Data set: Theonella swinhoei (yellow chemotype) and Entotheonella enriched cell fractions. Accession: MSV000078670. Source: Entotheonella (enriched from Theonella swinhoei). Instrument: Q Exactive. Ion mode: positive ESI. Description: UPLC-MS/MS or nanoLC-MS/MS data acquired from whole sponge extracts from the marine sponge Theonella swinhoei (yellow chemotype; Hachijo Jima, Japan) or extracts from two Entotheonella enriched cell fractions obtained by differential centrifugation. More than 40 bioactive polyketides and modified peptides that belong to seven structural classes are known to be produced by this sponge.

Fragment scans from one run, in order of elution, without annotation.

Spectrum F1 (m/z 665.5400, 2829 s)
359.0284 (0.04)
255.2316 (0.13)
228.2038 (0.17)
227.2005 (1.00)
199.1693 (0.12)
175.1330 (0.05)
149.0234 (0.05)

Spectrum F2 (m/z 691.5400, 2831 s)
283.2628 (0.09)
255.2316 (0.12)
228.2037 (0.15)
227.2004 (1.00)
199.1691 (0.11)
175.1329 (0.05)
171.1378 (0.06)
149.0233 (0.07)

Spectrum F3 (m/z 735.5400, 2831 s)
679.4604 (0.04)
563.3745 (0.04)
441.2970 (0.07)
413.2664 (0.14)
394.3009 (0.03)
393.2988 (0.06)
338.3406 (0.03)
328.2841 (0.04)
310.2813 (0.16)
309.2784 (0.77)
307.2621 (0.08)
303.3028 (0.03)
301.1434 (0.03)
291.2160 (0.05)
284.2664 (0.10)
283.2627 (0.53)
255.2318 (0.09)
252.9970 (0.04)
251.0000 (0.07)
233.1746 (0.18)
228.2036 (0.15)
227.2004 (0.90)
215.1640 (0.03)
199.1699 (0.06)
184.0732 (0.06)
176.9893 (0.03)
176.1359 (0.05)
175.1329 (0.51)
174.9922 (0.16)
173.1324 (0.03)
172.1410 (0.11)
171.1379 (1.00)
167.0341 (0.11)
159.1377 (0.05)
158.1256 (0.03)
157.1223 (0.21)

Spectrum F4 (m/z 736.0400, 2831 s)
621.4187 (0.04)
563.3775 (0.04)
505.3340 (0.04)
447.2910 (0.04)
441.2973 (0.08)
414.2687 (0.04)
413.2654 (0.14)
393.2999 (0.06)
328.2841 (0.05)
313.2730 (0.05)
310.2818 (0.17)
309.2785 (0.80)
309.2247 (0.03)
307.2631 (0.11)
301.1404 (0.05)
291.2159 (0.04)
284.2669 (0.12)
283.2628 (0.56)
255.2316 (0.09)
252.9972 (0.05)
251.0000 (0.05)
233.1747 (0.19)
228.2037 (0.17)
227.2005 (0.91)
199.1690 (0.09)
184.0728 (0.06)
176.9891 (0.05)
176.1362 (0.07)
175.1329 (0.57)
174.9923 (0.15)
173.0595 (0.04)
172.1416 (0.13)
171.1380 (1.00)
167.0340 (0.11)
159.1380 (0.05)
157.1223 (0.22)

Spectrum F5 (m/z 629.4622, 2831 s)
621.4183 (0.04)
531.2093 (0.03)
505.3353 (0.03)
433.1328 (0.03)
413.2660 (0.16)
389.2498 (0.03)
367.2683 (0.04)
360.3237 (0.10)
359.0283 (0.08)
357.0676 (0.05)
356.0702 (0.08)
355.0697 (0.18)
309.2277 (0.05)
307.2633 (0.03)
301.1425 (0.03)
299.0615 (0.09)
291.2163 (0.05)
286.0095 (0.03)
285.0094 (0.11)
251.1852 (0.03)
234.1779 (0.03)
233.1746 (0.28)
228.2039 (0.19)
227.2005 (1.00)
225.0422 (0.04)
223.0635 (0.07)
176.1364 (0.05)
175.1330 (0.60)
173.1174 (0.03)

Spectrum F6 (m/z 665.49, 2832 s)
359.0280 (0.04)
255.2316 (0.14)
228.2037 (0.18)
227.2005 (1.00)
199.1693 (0.12)
175.1329 (0.04)
149.0234 (0.03)

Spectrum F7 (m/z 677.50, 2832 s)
621.4180 (0.04)
393.2991 (0.19)
339.3451 (0.36)
338.3416 (1.00)
322.3183 (0.20)
321.3146 (0.70)
304.3074 (0.20)
303.3045 (0.73)
282.2776 (0.05)
268.2632 (0.11)
259.2412 (0.10)
247.2421 (0.09)
233.2261 (0.05)
233.1748 (0.13)
223.2058 (0.04)
219.2100 (0.06)
205.1955 (0.11)
198.1854 (0.05)
191.1793 (0.10)
187.1115 (0.05)
184.1693 (0.04)
181.1582 (0.05)
177.1640 (0.22)
176.1364 (0.04)
175.1331 (0.32)
170.1539 (0.09)
167.1435 (0.04)
164.1515 (0.05)
163.1478 (0.21)
157.1223 (0.18)
156.1383 (0.09)
153.1270 (0.05)
151.1482 (0.05)
149.1326 (0.32)
149.0233 (0.13)
142.1226 (0.06)

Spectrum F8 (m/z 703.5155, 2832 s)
679.4576 (0.04)
621.4198 (0.03)
505.3348 (0.04)
393.2973 (0.09)
363.9408 (0.04)
361.0264 (0.11)
360.3237 (0.03)
360.0287 (0.15)
359.0282 (0.42)
357.0680 (0.11)
356.0703 (0.18)
355.0698 (0.42)
341.0155 (0.03)
314.3327 (0.04)
313.3290 (0.23)
312.3258 (0.85)
307.2624 (0.04)
301.0597 (0.08)
300.0617 (0.10)
299.0613 (0.34)
287.0066 (0.06)
286.0099 (0.10)
285.0094 (0.37)
268.9778 (0.05)
233.1745 (0.13)
227.2005 (0.13)
225.0426 (0.14)
223.0635 (0.16)
191.1427 (0.03)
175.1330 (0.34)
167.0556 (0.07)
167.0340 (0.11)
157.1224 (0.14)
150.0268 (0.08)
149.0441 (0.04)
149.0234 (1.00)

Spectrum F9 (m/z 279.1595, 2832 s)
179.0002 (0.45)
160.9896 (0.20)
150.0267 (0.10)
149.0234 (1.00)
136.9533 (0.15)
118.9429 (0.23)
109.1016 (0.03)
109.0320 (0.03)
97.1017 (0.04)
95.0861 (0.04)
83.0862 (0.04)
81.0705 (0.03)
81.0009 (0.04)
71.0863 (0.04)
69.0707 (0.05)
57.0707 (0.15)

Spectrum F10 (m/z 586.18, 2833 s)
584.4615 (0.04)
413.2651 (0.11)
298.3097 (0.04)
285.2781 (0.11)
270.2788 (0.05)
264.0649 (0.04)
258.2498 (0.04)
257.2478 (0.14)
238.2528 (0.05)
233.1744 (0.13)
228.2038 (0.19)
227.2005 (1.00)
199.1692 (0.04)
195.0835 (0.04)
176.1361 (0.05)
175.1329 (0.49)
159.1382 (0.04)
157.1223 (0.23)
149.1325 (0.03)
149.0234 (0.24)
133.0861 (0.09)
123.1174 (0.04)

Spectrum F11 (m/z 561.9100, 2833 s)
479.8227 (0.03)
423.8319 (0.04)
414.2690 (0.15)
413.2658 (1.00)
369.1503 (0.06)
368.1435 (0.20)
367.1352 (0.06)
301.1409 (0.27)
299.0615 (0.08)
280.9741 (0.03)
266.9578 (0.03)
253.9871 (0.05)
235.9769 (0.09)
233.1745 (0.07)
228.2040 (0.10)
227.2004 (0.53)
191.1429 (0.04)
189.0162 (0.05)
177.0546 (0.03)
175.1329 (0.21)
173.0787 (0.17)
171.0992 (0.07)
171.0051 (0.03)
157.1223 (0.13)
150.0268 (0.03)
149.0233 (0.16)
133.0861 (0.08)
117.0913 (0.38)

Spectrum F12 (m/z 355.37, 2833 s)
339.3448 (0.16)
338.3414 (0.57)
322.3182 (0.13)
321.3148 (0.44)
304.3075 (0.14)
303.3044 (0.51)
191.1794 (0.11)
177.1639 (0.17)
163.1481 (0.27)
156.1383 (0.10)
153.1274 (0.13)
149.1326 (0.42)
142.1226 (0.16)
139.1118 (0.18)
137.1326 (0.16)
135.1169 (0.55)
128.1072 (0.23)
125.1327 (0.21)
125.0963 (0.22)
123.1171 (0.31)
121.1015 (0.42)
114.0917 (0.38)
111.1172 (0.60)
111.0808 (0.27)
109.1016 (0.51)
107.0859 (0.21)
100.0761 (0.29)
98.1050 (0.08)
97.1017 (1.00)
97.0654 (0.22)
95.0861 (0.68)
93.0705 (0.15)
86.0606 (0.11)
85.1018 (0.30)
83.0861 (0.92)
81.0705 (0.57)

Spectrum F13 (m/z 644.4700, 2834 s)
621.4158 (0.08)
564.4859 (0.08)
563.4835 (0.47)
563.3763 (0.10)
562.4808 (0.91)
505.3340 (0.08)
414.2700 (0.04)
413.2648 (0.12)
361.3263 (0.13)
360.3234 (0.45)
338.3418 (0.27)
321.3147 (0.13)
309.2024 (0.31)
308.0924 (0.04)
307.2611 (0.04)
303.3036 (0.12)
277.2167 (0.04)
264.0661 (0.04)
255.2323 (0.07)
250.2531 (0.04)
233.1743 (0.31)
227.2012 (0.04)
177.0547 (0.16)
176.1364 (0.08)
175.1330 (1.00)
171.1380 (0.04)
163.1484 (0.04)
159.1380 (0.08)
157.1223 (0.38)
157.0859 (0.05)
150.0269 (0.04)
149.1324 (0.08)
149.0233 (0.90)
135.1169 (0.10)
135.0803 (0.04)
133.0861 (0.13)

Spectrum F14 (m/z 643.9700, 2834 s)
621.4179 (0.08)
564.4865 (0.13)
563.4825 (0.56)
563.3874 (0.06)
562.4801 (1.00)
505.3315 (0.04)
447.2933 (0.07)
414.2701 (0.05)
413.2664 (0.22)
361.3267 (0.17)
360.3234 (0.51)
319.1659 (0.04)
309.2025 (0.09)
308.0925 (0.11)
307.2628 (0.07)
301.1402 (0.04)
291.2160 (0.04)
282.2790 (0.07)
270.2783 (0.09)
255.2320 (0.08)
253.1407 (0.11)
233.1744 (0.29)
227.2004 (0.15)
177.0547 (0.12)
176.1365 (0.09)
175.1328 (0.99)
173.1169 (0.08)
171.1377 (0.04)
159.1378 (0.09)
157.1223 (0.44)
157.0860 (0.10)
150.0267 (0.04)
149.0233 (0.81)
135.1172 (0.05)
135.0806 (0.04)
133.0860 (0.15)

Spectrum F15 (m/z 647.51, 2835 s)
312.3257 (0.21)
255.2315 (0.11)
228.2038 (0.16)
227.2004 (1.00)
199.1693 (0.09)
175.1329 (0.09)
157.1223 (0.04)

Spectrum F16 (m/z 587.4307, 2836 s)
563.3760 (0.03)
505.3313 (0.04)
489.1589 (0.03)
447.2909 (0.09)
414.2679 (0.03)
413.2660 (0.49)
363.1437 (0.03)
362.1414 (0.10)
309.2277 (0.03)
304.0981 (0.07)
301.1415 (0.14)
298.3091 (0.08)
291.2170 (0.07)
285.2792 (0.09)
270.2780 (0.06)
264.0655 (0.07)
257.2469 (0.12)
233.1744 (0.28)
228.2040 (0.36)
227.2003 (0.49)
199.1694 (0.09)
177.1635 (0.03)
176.1361 (0.12)
175.1329 (1.00)
174.0724 (0.03)
173.1176 (0.04)
173.0730 (0.04)
173.0593 (0.04)
171.1003 (0.03)
159.1379 (0.10)
158.1256 (0.04)
157.1223 (0.49)
149.0234 (0.26)
135.1171 (0.04)
133.0859 (0.12)
123.1175 (0.03)

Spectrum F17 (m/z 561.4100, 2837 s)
507.1656 (0.04)
505.3320 (0.05)
479.8228 (0.04)
447.2921 (0.05)
423.8319 (0.03)
414.2697 (0.05)
413.2658 (1.00)
409.2737 (0.04)
369.1511 (0.04)
368.1436 (0.21)
367.1357 (0.07)
301.1404 (0.22)
299.0613 (0.09)
291.2163 (0.04)
233.1741 (0.15)
228.2042 (0.14)
227.2005 (0.76)
225.0428 (0.03)
223.0629 (0.04)
191.1432 (0.07)
177.0549 (0.08)
176.1361 (0.04)
175.1329 (0.35)
175.0744 (0.04)
173.0783 (0.16)
172.0947 (0.04)
171.0993 (0.13)
157.1225 (0.14)

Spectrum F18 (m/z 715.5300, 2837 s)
715.5294 (0.07)
713.5174 (0.37)
621.4147 (0.04)
563.3751 (0.03)
518.2833 (0.05)
433.2302 (0.03)
413.2668 (0.05)
377.3220 (0.04)
376.3180 (0.13)
363.2881 (0.04)
338.3414 (0.04)
309.2787 (0.43)
307.2628 (0.04)
291.2165 (0.04)
259.2417 (0.05)
233.1747 (0.13)
228.2036 (0.06)
227.2004 (0.44)
189.1636 (0.03)
177.0544 (0.03)
175.1331 (0.32)
171.1380 (0.28)
167.0340 (0.13)
157.1223 (0.15)
150.0270 (0.08)
149.0234 (1.00)

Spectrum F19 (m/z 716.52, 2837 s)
714.5226 (0.21)
621.4201 (0.04)
563.3763 (0.03)
447.2922 (0.03)
433.2313 (0.04)
413.2662 (0.03)
381.2972 (0.11)
377.3214 (0.04)
376.3179 (0.05)
363.2882 (0.05)
361.2738 (0.03)
360.3222 (0.07)
338.3420 (0.04)
312.3244 (0.03)
310.2812 (0.10)
309.2786 (0.65)
307.2624 (0.04)
233.1749 (0.12)
228.2034 (0.06)
227.2005 (0.42)
177.1641 (0.03)
177.0543 (0.04)
175.1329 (0.33)
173.1324 (0.03)
172.1411 (0.04)
171.1380 (0.50)
167.0339 (0.12)
159.1382 (0.04)
157.1225 (0.13)
150.0269 (0.10)
149.1323 (0.03)
149.0234 (1.00)

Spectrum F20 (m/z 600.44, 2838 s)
564.3798 (0.06)
563.3790 (0.19)
506.3381 (0.03)
505.3343 (0.21)
447.2921 (0.20)
414.2685 (0.07)
413.2659 (0.34)
389.2510 (0.19)
367.2681 (0.07)
363.1709 (0.09)
331.2073 (0.06)
321.2390 (0.08)
313.3283 (0.06)
313.1976 (0.05)
312.3256 (0.09)
309.2271 (0.08)
301.1401 (0.07)
301.0602 (0.03)
291.2165 (0.11)
264.2686 (0.18)
255.2313 (0.12)
251.1849 (0.06)
250.2527 (0.12)
239.1059 (0.03)
234.1778 (0.05)
233.1748 (0.44)
227.2007 (0.07)
215.1638 (0.06)
176.1362 (0.12)
175.1330 (1.00)
173.1179 (0.05)
171.1384 (0.05)
167.0337 (0.03)

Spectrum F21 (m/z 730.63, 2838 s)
551.3436 (0.05)
433.2314 (0.07)
419.2154 (0.08)
394.3004 (0.21)
393.2973 (0.88)
358.1960 (0.03)
313.2736 (0.06)
299.2577 (0.08)
233.1746 (0.08)
195.0837 (0.08)
175.1330 (0.21)
168.0374 (0.16)
167.0339 (1.00)
157.1223 (0.07)
151.0282 (0.14)

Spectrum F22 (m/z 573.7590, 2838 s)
563.3741 (0.07)
505.3350 (0.09)
447.2921 (0.08)
426.7962 (0.04)
414.2699 (0.10)
413.2663 (0.36)
389.2503 (0.08)
371.2276 (0.05)
362.1387 (0.04)
351.1974 (0.04)
338.3406 (0.04)
309.2283 (0.06)
301.1413 (0.10)
291.2148 (0.05)
251.1853 (0.05)
235.1682 (0.06)
234.1779 (0.04)
233.1745 (0.32)
228.2040 (0.05)
227.2005 (0.12)
215.1639 (0.03)
185.1148 (0.06)
185.0787 (0.07)
182.1901 (0.08)
176.1365 (0.08)
175.1330 (1.00)
173.1173 (0.05)
159.1380 (0.08)
158.1255 (0.05)
157.1224 (0.45)
157.0841 (0.04)
149.0234 (0.21)
135.1166 (0.05)
133.0861 (0.15)
121.1015 (0.04)
121.0653 (0.04)

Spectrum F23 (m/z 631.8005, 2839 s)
621.4188 (0.11)
563.3765 (0.13)
505.3359 (0.11)
464.3098 (0.05)
447.2931 (0.12)
414.2696 (0.07)
413.2661 (0.22)
390.1693 (0.06)
389.2505 (0.13)
367.2688 (0.05)
360.3235 (0.05)
357.0682 (0.05)
338.3421 (0.05)
312.3257 (0.08)
303.3037 (0.05)
301.1412 (0.08)
291.2165 (0.06)
285.0090 (0.04)
276.2685 (0.21)
264.2685 (0.13)
262.2536 (0.07)
251.1855 (0.05)
250.2528 (0.15)
234.1782 (0.05)
233.1747 (0.37)
228.2040 (0.15)
227.2004 (0.22)
195.0836 (0.05)
176.1364 (0.09)
175.1330 (1.00)
173.1181 (0.06)
159.1379 (0.09)
157.1224 (0.43)
149.0234 (0.29)
135.1167 (0.05)
133.0861 (0.09)

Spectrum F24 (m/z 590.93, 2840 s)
589.3938 (0.12)
441.2972 (0.09)
418.9948 (0.11)
414.2685 (0.04)
413.2641 (0.19)
359.0273 (0.04)
355.0691 (0.63)
344.9752 (0.11)
312.3256 (0.09)
299.0612 (0.43)
291.2155 (0.04)
285.0092 (1.00)
268.9777 (0.15)
253.1401 (0.05)
251.1843 (0.04)
239.0943 (0.32)
233.1743 (0.32)
227.1993 (0.04)
225.0439 (0.03)
221.0832 (0.03)
177.1636 (0.04)
176.1358 (0.04)
175.1330 (0.79)
175.0752 (0.04)
167.0558 (0.11)
163.1485 (0.03)
157.1223 (0.41)
149.1322 (0.03)
149.0449 (0.05)
149.0234 (0.27)
135.1170 (0.05)
133.0856 (0.19)
125.0003 (0.03)

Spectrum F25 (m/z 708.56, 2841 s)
449.3948 (0.04)
414.2696 (0.04)
413.2659 (0.20)
314.2762 (0.05)
313.2732 (0.37)
301.1411 (0.06)
300.2619 (0.06)
299.2577 (0.35)
284.2662 (0.05)
283.2628 (0.29)
256.2351 (0.10)
255.2316 (0.56)
233.1746 (0.10)
228.2038 (0.16)
227.2004 (1.00)
200.1726 (0.08)
199.1692 (0.47)
175.1329 (0.20)
171.1379 (0.22)
157.1223 (0.08)
155.0104 (0.06)
149.0233 (0.09)
147.0652 (0.05)

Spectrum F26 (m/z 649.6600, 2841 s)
338.3418 (0.07)
321.3153 (0.04)
313.3290 (0.23)
312.3257 (1.00)
303.3045 (0.04)
264.2681 (0.03)
255.2315 (0.07)
233.1744 (0.06)
228.2037 (0.21)
227.2004 (0.99)
199.1691 (0.07)
175.1329 (0.14)
157.1223 (0.07)
149.1324 (0.03)
149.0233 (0.03)
135.1169 (0.03)

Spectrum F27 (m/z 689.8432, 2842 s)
413.2660 (0.07)
393.2978 (0.04)
301.1410 (0.05)
284.2659 (0.04)
283.2629 (0.31)
256.2350 (0.06)
255.2316 (0.54)
233.1744 (0.09)
228.2039 (0.10)
227.2004 (1.00)
200.1725 (0.04)
199.1693 (0.44)
175.1330 (0.25)
171.1380 (0.19)
167.0339 (0.04)
157.1224 (0.09)
149.0233 (0.29)

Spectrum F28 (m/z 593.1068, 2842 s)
577.5304 (0.10)
441.2965 (0.07)
418.9951 (0.12)
413.2644 (0.10)
400.9854 (0.06)
357.0662 (0.06)
356.0712 (0.11)
355.0695 (0.49)
344.9760 (0.08)
313.3290 (0.11)
312.3257 (0.88)
303.0200 (0.05)
300.0620 (0.08)
299.0616 (0.65)
287.0067 (0.09)
286.0099 (0.22)
285.0093 (1.00)
283.0300 (0.06)
268.9780 (0.12)
268.2628 (0.06)
256.2632 (0.26)
240.0953 (0.05)
239.0948 (0.33)
233.1743 (0.17)
227.2006 (0.06)
225.0427 (0.10)
221.0845 (0.06)
175.1329 (0.51)
167.0559 (0.09)
159.1379 (0.06)
157.1223 (0.27)
149.1324 (0.06)
149.0440 (0.07)
149.0235 (0.24)
135.1170 (0.06)
133.0860 (0.09)

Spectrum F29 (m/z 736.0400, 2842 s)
679.4603 (0.05)
621.4173 (0.04)
563.3768 (0.03)
505.3373 (0.04)
441.2960 (0.03)
414.2682 (0.03)
413.2655 (0.15)
410.2712 (0.07)
409.2711 (0.03)
393.2975 (0.04)
328.2847 (0.05)
313.2737 (0.05)
310.2820 (0.14)
309.2784 (0.57)
307.2622 (0.05)
301.1424 (0.04)
291.2160 (0.03)
284.2662 (0.17)
283.2629 (0.77)
255.2319 (0.05)
250.9999 (0.03)
233.1741 (0.13)
228.2040 (0.11)
227.2003 (0.60)
199.1694 (0.04)
184.0732 (0.05)
176.1363 (0.04)
175.1329 (0.36)
174.9921 (0.08)
172.1414 (0.14)
171.1379 (1.00)
167.0338 (0.06)
159.1379 (0.03)
157.1223 (0.16)

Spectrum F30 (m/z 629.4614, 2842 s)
621.4194 (0.07)
563.3756 (0.07)
505.3341 (0.07)
447.2928 (0.07)
425.3102 (0.03)
414.2681 (0.04)
413.2659 (0.30)
389.2508 (0.06)
367.2688 (0.05)
360.3232 (0.05)
359.0273 (0.06)
357.0687 (0.06)
356.0705 (0.08)
355.0697 (0.20)
331.2085 (0.03)
309.2285 (0.04)
307.2631 (0.04)
301.1410 (0.07)
300.0618 (0.03)
299.0615 (0.10)
291.2161 (0.06)
286.0094 (0.04)
285.0095 (0.13)
251.1851 (0.05)
241.1768 (0.03)
239.0884 (0.04)
234.1783 (0.04)
233.1746 (0.29)
228.2038 (0.19)
227.2005 (1.00)
225.0426 (0.04)
223.0633 (0.07)
199.1695 (0.03)
176.1363 (0.05)
175.1329 (0.61)
